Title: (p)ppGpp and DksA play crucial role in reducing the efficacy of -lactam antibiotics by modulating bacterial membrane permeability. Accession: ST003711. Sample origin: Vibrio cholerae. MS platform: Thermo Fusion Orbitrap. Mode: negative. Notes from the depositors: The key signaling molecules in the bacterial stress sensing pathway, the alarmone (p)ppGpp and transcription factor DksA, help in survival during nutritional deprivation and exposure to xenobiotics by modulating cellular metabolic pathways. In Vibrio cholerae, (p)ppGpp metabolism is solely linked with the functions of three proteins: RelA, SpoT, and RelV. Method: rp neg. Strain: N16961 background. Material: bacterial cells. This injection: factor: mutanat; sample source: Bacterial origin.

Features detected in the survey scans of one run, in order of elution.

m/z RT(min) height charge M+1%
464.856 12.14 6.7e3 - -
239.988 12.14 5.6e3 - -
506.862 12.14 5.2e3 - -
542.857 12.14 5.1e3 - -
470.872 12.14 5.0e3 - -
463.896 12.17 2.4e4 - -
582.881 12.17 2.1e4 - -
402.885 12.17 1.7e4 - -
530.867 12.17 1.7e4 - -
374.907 12.17 1.6e4 - -
311.944 12.17 1.3e4 - -
572.852 12.17 1.2e4 - -
198.932 12.17 1.2e4 - -
660.825 12.17 1.1e4 - -
479.870 12.17 1.0e4 - -
392.856 12.17 9.7e3 - -
384.863 12.17 9.1e3 - -
114.990 12.17 8.9e3 - -
666.842 12.17 8.6e3 - -
231.896 12.17 7.0e3 - -
409.847 12.17 6.0e3 - -
401.853 12.17 5.7e3 - -
589.842 12.17 5.7e3 - -
354.910 12.17 5.5e3 - -
269.212 12.17 4.8e3 - -
292.871 12.17 4.6e3 - -
605.817 12.17 4.4e3 - -
394.892 12.20 3.4e4 - -
294.954 12.20 3.2e4 - -
362.941 12.20 3.0e4 - -
162.940 12.20 1.7e4 - -
411.882 12.20 1.6e4 - -
504.865 12.20 1.4e4 - -
599.871 12.20 1.4e4 - -
547.857 12.20 1.2e4 - -
343.895 12.20 1.0e4 - -
667.859 12.20 6.3e3 - -
734.830 12.20 5.3e3 - -
418.859 12.20 4.5e3 - -
564.848 12.20 4.2e3 - -
